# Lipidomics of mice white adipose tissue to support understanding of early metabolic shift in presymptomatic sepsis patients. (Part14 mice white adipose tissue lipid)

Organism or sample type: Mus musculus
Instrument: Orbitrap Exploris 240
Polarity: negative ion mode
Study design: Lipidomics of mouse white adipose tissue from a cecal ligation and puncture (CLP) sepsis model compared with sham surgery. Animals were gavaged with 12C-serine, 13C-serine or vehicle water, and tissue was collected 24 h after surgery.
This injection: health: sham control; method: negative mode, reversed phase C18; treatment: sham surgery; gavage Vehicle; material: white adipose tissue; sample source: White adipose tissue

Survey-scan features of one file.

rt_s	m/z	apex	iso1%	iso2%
264	654.089	1.7e5	52	-
264	202.079	1.3e6	13	-
264	916.007	7.5e5	63	43
264	914.009	6.6e5	70	-
264	582.210	2.2e5	-	-
265	797.126	1.1e6	63	86
265	824.146	6.2e5	66	61
265	818.066	5.2e5	65	84
265	203.087	4.9e5	-	-
265	821.066	2.2e5	-	-
265	719.148	2.2e5	-	-
266	850.037	8.7e5	73	97
266	831.113	8.0e5	77	62
266	828.095	3.7e5	61	42
266	808.036	2.3e5	83	-
266	888.012	1.6e5	64	42
266	639.128	5.2e5	53	44
266	1188.252	3.9e5	93	74
266	1099.201	3.5e5	57	35
266	834.033	3.1e5	73	38
266	1097.200	3.1e5	87	-
266	810.035	2.9e5	51	39
266	813.975	2.6e5	58	-
266	769.148	2.0e5	66	38
266	729.023	2.0e5	36	67
266	746.025	1.9e5	41	74
267	788.075	1.2e6	54	64
267	727.102	9.0e5	63	60
267	778.012	7.6e5	47	-
267	755.961	6.8e5	49	49
267	753.964	5.7e5	47	-
267	824.004	5.7e5	64	84
267	593.122	4.6e5	57	30
267	815.972	3.7e5	52	41
267	683.135	2.8e5	52	34
267	780.046	2.7e5	64	59
267	1187.251	2.5e5	-	-
267	761.997	2.4e5	49	-
267	772.025	2.3e5	-	-
267	773.026	2.2e5	-	-
